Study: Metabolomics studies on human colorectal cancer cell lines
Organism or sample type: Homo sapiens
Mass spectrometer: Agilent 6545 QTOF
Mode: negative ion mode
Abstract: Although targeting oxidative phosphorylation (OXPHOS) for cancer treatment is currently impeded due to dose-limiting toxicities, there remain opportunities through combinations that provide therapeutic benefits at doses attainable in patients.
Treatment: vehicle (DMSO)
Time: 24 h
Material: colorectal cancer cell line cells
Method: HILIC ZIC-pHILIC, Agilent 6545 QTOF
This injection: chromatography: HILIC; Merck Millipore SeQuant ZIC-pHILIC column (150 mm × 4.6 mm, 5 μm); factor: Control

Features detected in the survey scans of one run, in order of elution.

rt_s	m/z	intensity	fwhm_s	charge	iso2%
223	238.145	2.1e3	5	-	-
224	326.208	4.1e3	14	-	-
224	314.200	3.6e3	11	-	-
224	522.282	2.9e3	28	-	-
224	480.968	2.2e3	8	-	-
225	694.957	5.2e3	109	-	-
225	380.976	4.9e3	93	-	-
225	599.318	3.5e3	44	-	-
225	281.172	2.5e3	27	-	-
225	475.314	2.0e3	7	-	-
225	314.195	3.5e3	9	-	-
225	370.331	3.4e3	45	-	-
225	351.180	2.0e3	15	-	-
226	253.163	3.3e3	31	-	-
226	217.144	3.2e3	33	-	-
226	430.972	3.0e3	110	-	-
226	524.297	2.7e3	49	-	-
226	994.935	2.2e3	223	-	-
226	741.523	2.2e3	9	-	-
226	307.188	2.1e3	14	-	-
226	359.231	2.1e3	5	-	-
227	300.181	2.2e3	27	-	-
227	239.159	5.2e3	51	-	-
227	193.100	3.2e3	9	-	-
228	253.144	6.5e3	24	-	-
228	231.004	5.5e3	100	-	-
228	733.484	2.8e3	7	-	-
228	582.367	2.4e3	7	-	-
228	217.162	2.1e3	5	-	-
229	270.207	4.9e3	20	-	-
229	563.578	3.3e3	6	-	-
229	365.159	2.3e3	16	-	-
229	358.228	2.1e3	4	-	-
229	209.111	5.7e3	12	-	-
229	157.138	5.6e3	14	-	-
229	359.205	3.8e3	35	-	-
229	329.241	2.5e3	7	-	-
230	732.513	2.8e3	7	-	-
230	477.341	2.2e3	39	-	-
230	597.329	2.0e3	9	-	-
231	544.989	4.1e3	6	-	-
231	245.139	3.6e3	59	-	-
231	314.198	3.4e3	3	-	-
231	329.190	2.9e3	13	-	-
231	345.217	2.8e3	10	-	-
231	299.149	2.6e3	49	-	-
231	644.986	2.6e3	7	-	-
231	270.228	2.4e3	8	-	-
231	809.595	2.1e3	8	-	-
231	270.140	2.1e3	20	-	-
231	255.157	2.1e3	19	-	-
231	247.459	4.3e3	5	-	-
231	361.282	4.1e3	20	-	-
231	250.981	2.6e3	9	-	-
231	490.304	1.9e3	5	-	-
232	717.555	5.9e3	13	-	-
232	444.996	4.1e3	7	-	-
232	331.174	2.6e3	4	-	-
232	247.169	1.9e3	17	-	-
233	888.600	4.2e3	4	-	-
233	94.005	2.0e3	17	-	-
233	313.192	4.7e3	4	-	-
234	239.092	3.3e3	63	-	-
234	810.526	2.1e3	75	-	-
235	313.166	8.6e3	32	-	-
235	495.247	3.4e3	16	-	-
235	240.160	2.5e3	21	-	-
236	345.191	5.8e3	28	-	-
236	203.146	2.7e3	37	-	-
236	329.251	2.0e3	7	-	-
237	239.160	5.0e3	3	-	-
237	271.141	4.4e3	16	-	-
237	256.191	4.0e3	21	-	-
237	272.205	3.2e3	26	-	-
237	740.530	2.4e3	5	-	-
237	307.164	2.1e3	14	-	-
237	850.580	2.1e3	7	-	-
237	272.186	6.3e3	31	-	-
237	284.287	3.4e3	20	-	-
237	341.188	2.8e3	4	-	-
237	342.227	2.4e3	20	-	-
238	203.129	4.9e3	34	-	-
238	173.118	4.9e3	17	-	-
238	314.195	2.9e3	22	-	-
238	480.332	2.3e3	6	-	-
239	247.453	4.3e3	9	-	-
240	286.201	3.0e3	24	-	-
240	327.228	2.4e3	5	-	-
240	173.134	2.1e3	22	-	-
240	231.159	2.1e3	19	-	-
240	143.107	2.4e3	10	-	-
240	435.249	2.3e3	41	-	-
240	286.166	2.1e3	37	-	-
240	409.232	2.0e3	24	-	-
241	343.210	3.1e3	15	-	-
242	582.341	8.1e3	40	-	-
242	594.989	2.6e3	6	-	-
242	373.220	2.4e3	20	-	-
242	444.996	4.3e3	9	-	-
243	478.317	4.7e3	9	1	87
243	462.299	3.5e3	40	-	-
243	489.303	2.6e3	19	-	-
244	199.097	4.6e3	36	-	-
244	250.981	2.9e3	7	-	-
244	314.166	2.3e3	31	-	-
244	557.328	2.3e3	39	-	-
244	331.176	3.7e3	36	-	-
244	421.227	3.6e3	7	-	-
244	240.162	2.8e3	11	-	-
244	295.002	2.3e3	25	-	-
244	331.000	2.3e3	10	-	-
244	674.486	2.0e3	10	-	-
245	646.639	3.4e3	5	-	-
246	435.085	2.5e3	18	-	-
246	337.165	2.2e3	38	-	-
246	327.187	1.9e3	5	-	-
247	582.369	4.1e3	7	-	-
247	436.282	3.9e3	41	-	-
248	584.356	3.8e3	45	-	-
248	436.307	2.6e3	18	-	-
248	182.009	2.4e3	19	-	-
248	500.278	2.2e3	39	-	-
249	421.233	2.5e3	8	-	-
250	562.899	2.4e3	6	-	-
250	327.180	2.3e3	18	-	-
250	870.578	2.1e3	4	-	-
250	262.144	2.5e3	44	-	-
251	746.543	6.9e3	11	-	-
251	478.317	4.3e3	6	-	-
251	583.343	3.3e3	42	-	-
251	201.113	3.0e3	41	-	-
251	240.159	2.7e3	26	-	-
251	78.960	2.6e3	28	-	-
251	450.262	2.5e3	37	-	-
251	299.185	2.1e3	7	-	-
252	211.116	3.0e3	10	-	-
252	250.978	2.4e3	7	-	-
252	452.278	3.7e3	37	-	-
253	331.200	2.1e3	11	-	-
253	890.580	2.0e3	31	-	-
253	225.168	1.9e3	16	-	-
254	138.020	3.1e3	61	-	-
254	361.185	2.4e3	20	-	-
255	556.326	6.4e3	41	-	-
255	285.132	2.6e3	43	-	-
255	329.193	2.5e3	34	-	-
255	375.200	2.1e3	24	-	-
255	307.166	2.1e3	14	-	-
255	121.030	2.0e3	22	-	-
256	554.310	3.4e3	34	-	-
256	99.045	2.7e3	60	-	-
256	314.197	2.3e3	16	-	-
256	288.181	2.0e3	26	-	-
256	444.997	4.4e3	13	-	-
256	938.004	3.1e3	724	-	-
256	269.161	2.9e3	14	-	-
256	87.009	2.7e3	55	-	-
256	257.159	2.6e3	25	-	-
256	252.017	2.3e3	5	-	-
257	197.099	2.8e3	14	-	-
257	329.115	2.1e3	10	-	-
258	197.082	5.6e3	22	-	-
258	225.110	4.8e3	22	-	-
258	359.198	2.1e3	14	-	-
258	380.999	2.1e3	16	-	-
258	299.148	2.0e3	5	-	-
258	171.102	3.7e3	33	-	-
258	644.986	2.8e3	7	-	-
258	245.918	2.4e3	49	-	-
258	693.971	2.1e3	328	-	-
258	300.180	2.0e3	18	-	-
259	281.003	4.2e3	26	-	-
259	344.999	4.0e3	86	-	-
259	894.942	3.5e3	141	-	-
259	240.119	3.2e3	11	-	-
259	720.525	2.3e3	8	-	-
259	131.033	2.2e3	7	-	-
260	301.143	7.2e3	10	-	-
260	213.112	3.4e3	25	-	-
260	223.188	2.9e3	17	-	-
260	167.107	2.5e3	29	-	-
260	169.096	2.1e3	11	-	-
260	225.089	6.1e3	21	-	-
260	223.170	6.0e3	89	-	-
260	317.160	5.8e3	16	-	-
260	240.100	4.9e3	14	-	-
260	359.170	3.6e3	26	-	-
260	258.189	3.0e3	20	-	-
260	272.150	2.3e3	23	-	-
260	845.573	2.1e3	14	-	-
261	258.171	6.6e3	29	-	-
261	205.108	4.6e3	15	-	-
261	255.159	4.4e3	16	-	-
261	244.176	3.9e3	15	-	-
261	544.992	3.4e3	9	-	-
261	205.124	2.7e3	17	-	-
261	271.189	2.2e3	11	-	-
262	494.970	8.7e3	473	-	-
262	342.186	6.3e3	16	-	-
262	239.158	6.0e3	51	-	-
262	430.244	2.5e3	16	-	-
262	279.180	2.3e3	16	-	-
262	313.193	2.3e3	4	-	-
262	321.166	2.0e3	5	-	-
263	315.200	2.2e3	9	-	-
263	235.007	3.5e3	79	-	-
263	295.003	2.5e3	3	-	-
264	315.179	4.7e3	16	-	-
264	245.003	3.5e3	99	-	-
264	240.141	3.0e3	8	-	-
264	113.061	2.8e3	57	-	-
264	326.031	2.2e3	51	-	-
265	360.238	4.3e3	14	-	-
265	317.183	3.7e3	14	-	-
265	401.161	2.5e3	8	-	-
265	360.260	2.4e3	11	-	-
265	120.053	6.3e3	60	-	-
265	243.123	4.0e3	18	-	-
265	327.176	2.0e3	5	-	-
266	373.082	3.4e3	95	-	-
266	155.086	2.6e3	7	-	-
266	715.560	2.6e3	24	-	-
267	394.997	4.5e3	50	-	-
267	255.179	2.4e3	14	-	-
267	155.071	4.3e3	11	-	-
267	115.076	3.1e3	7	-	-
267	258.138	2.7e3	9	-	-
267	274.166	2.5e3	9	-	-
267	1030.352	2.2e3	10	-	-
268	189.113	8.5e3	9	-	-
268	244.155	6.4e3	16	-	-
268	129.056	6.1e3	8	-	-
268	129.070	3.4e3	7	-	-
268	526.348	3.1e3	5	-	-
268	717.555	3.1e3	6	-	-
268	381.176	2.8e3	10	-	-
268	189.031	1.9e3	3	-	-
269	435.085	4.4e3	35	-	-
269	562.899	2.7e3	7	-	-
269	331.001	2.4e3	57	-	-
269	291.156	2.2e3	9	-	-
269	327.181	2.0e3	9	-	-
269	197.154	8.0e3	7	-	-
269	189.130	4.2e3	9	-	-
269	215.092	3.3e3	47	-	-
269	312.169	2.3e3	7	-	-
269	183.102	2.1e3	11	-	-
269	257.103	2.1e3	21	-	-
269	416.229	2.0e3	11	-	-
270	337.154	8.3e3	6	-	-
270	289.151	6.3e3	5	-	-
270	202.108	5.9e3	5	-	-
270	301.164	5.3e3	5	-	-
270	257.139	5.1e3	35	-	-
270	175.097	4.4e3	14	-	-
270	197.171	4.1e3	7	-	-
270	217.108	3.5e3	20	-	-
270	258.190	3.3e3	5	-	-
270	187.097	3.2e3	14	-	-
270	257.173	3.1e3	6	-	-
270	185.082	3.1e3	9	-	-
270	258.134	3.0e3	11	-	-
270	345.154	3.0e3	8	-	-
270	202.126	2.9e3	4	-	-
270	333.155	2.7e3	9	-	-
270	203.092	2.6e3	8	-	-
270	256.156	2.5e3	14	-	-
270	157.087	2.5e3	8	-	-
270	315.142	2.5e3	12	-	-
270	199.008	2.3e3	6	-	-
270	329.158	2.3e3	14	-	-
270	233.103	2.2e3	9	-	-
270	299.148	2.1e3	8	-	-
270	245.158	2.1e3	5	-	-
270	375.165	2.1e3	9	-	-
270	171.066	2.0e3	10	-	-
270	197.115	2.0e3	5	-	-
270	834.610	2.0e3	4	-	-
271	337.149	6.8e3	6	-	-
271	200.129	6.7e3	3	-	-
271	287.149	5.0e3	13	-	-
271	293.124	4.1e3	4	-	-
271	273.133	4.1e3	13	-	-
271	230.140	4.1e3	6	-	-
271	201.076	3.9e3	7	-	-
271	259.117	3.7e3	9	-	-
271	213.076	3.7e3	14	-	-
271	512.332	3.6e3	4	-	-
271	227.147	3.6e3	6	-	-
271	236.099	3.6e3	4	-	-
271	344.206	3.4e3	5	-	-
271	200.145	3.4e3	3	-	-
271	227.092	3.3e3	22	-	-
271	231.122	3.0e3	24	-	-
271	261.133	2.8e3	22	-	-
271	402.211	2.6e3	5	-	-
271	199.060	2.5e3	11	-	-
271	348.181	2.3e3	3	-	-
271	201.130	2.2e3	9	-	-
271	229.107	2.1e3	28	-	-
271	245.101	2.0e3	9	-	-
271	227.129	6.6e3	7	-	-
271	112.015	4.2e3	105	-	-
271	231.086	2.3e3	10	-	-
271	330.193	2.3e3	3	-	-
272	229.160	2.2e3	3	-	-
273	211.115	5.4e3	9	-	-
273	122.912	3.2e3	57	-	-
275	544.991	2.4e3	6	-	-
277	746.545	3.2e3	12	-	-
279	560.900	5.4e3	20	-	-
279	144.045	3.0e3	53	-	-
279	189.033	2.5e3	9	-	-
280	247.455	3.3e3	7	-	-
280	112.028	2.3e3	74	-	-
280	930.565	2.3e3	63	-	-
281	904.552	3.2e3	64	-	-
282	119.907	2.2e3	20	-	-
283	325.202	2.8e3	6	-	-
283	765.564	2.4e3	4	-	-
284	341.183	3.1e3	22	-	-
285	175.097	2.2e3	25	-	-
286	120.053	6.4e3	17	-	-
286	247.458	3.0e3	3	-	-
286	876.521	2.1e3	49	-	-
287	94.005	2.6e3	22	-	-
288	108.020	2.3e3	48	-	-
288	201.112	2.3e3	21	-	-
288	205.108	2.1e3	16	-	-
289	122.898	5.6e3	97	-	-
289	169.099	3.4e3	48	-	-
289	765.555	2.7e3	9	-	-
289	594.989	2.3e3	7	-	-
290	494.994	2.7e3	11	-	-
290	250.978	2.4e3	8	-	-
290	281.268	2.0e3	9	-	-
291	560.900	6.1e3	19	-	-
291	890.574	2.1e3	43	-	-
292	311.187	2.9e3	6	-	-
292	244.119	1.9e3	13	-	-
292	250.977	2.9e3	25	-	-
292	325.205	2.5e3	20	-	-
292	265.149	2.0e3	5	-	-
293	227.145	2.8e3	9	-	-
295	293.196	3.9e3	26	-	-
296	357.931	1.9e3	46	-	-
298	544.992	2.7e3	9	-	-
298	743.570	2.0e3	4	-	-
298	217.107	2.0e3	24	-	-
298	166.070	2.2e3	98	-	-
300	241.108	2.2e3	12	-	-
300	471.966	2.0e3	21	-	-
302	154.037	2.7e3	75	-	-
302	187.097	2.5e3	5	-	-
303	311.188	3.3e3	31	-	-
304	120.053	6.7e3	51	-	-
304	716.552	4.1e3	9	-	-
304	345.000	2.8e3	54	-	-
306	394.998	3.3e3	34	-	-
306	190.071	2.4e3	28	-	-
306	544.991	2.4e3	5	-	-
307	191.016	2.0e3	31	-	-
309	435.103	3.1e3	8	-	-
310	603.985	2.7e3	6	-	-
311	874.665	2.0e3	27	-	-
315	594.990	2.0e3	9	-	-
315	201.076	2.1e3	22	-	-
316	189.032	2.5e3	49	-	-
317	326.031	2.2e3	27	-	-
317	416.112	2.2e3	19	-	-
317	188.035	4.0e3	72	-	-
317	325.206	2.3e3	7	-	-
321	247.455	3.4e3	15	-	-
321	200.129	5.7e3	5	-	-
321	237.143	4.9e3	24	-	-
321	603.986	2.6e3	10	-	-
321	243.158	2.0e3	6	-	-
322	200.146	3.0e3	5	-	-
323	187.061	3.0e3	11	-	-
325	122.968	3.1e3	80	-	-
325	188.939	2.3e3	76	-	-
325	329.115	2.0e3	61	-	-
326	257.083	2.7e3	51	-	-
327	84.021	2.1e3	33	-	-
327	60.010	2.1e3	26	-	-
328	418.099	3.1e3	10	-	-
329	444.996	2.9e3	10	-	-
329	716.555	2.0e3	9	-	-
331	190.071	3.4e3	39	-	-
331	173.045	3.1e3	42	-	-
331	186.113	4.5e3	31	-	-
331	186.130	2.8e3	30	-	-
332	560.899	5.1e3	16	-	-
333	172.958	3.3e3	42	-	-
334	190.053	7.3e3	26	-	-
334	265.147	2.0e3	9	-	-
335	471.967	2.0e3	18	-	-
336	250.976	2.8e3	23	-	-
338	267.162	2.6e3	5	-	-
338	247.451	3.8e3	12	-	-
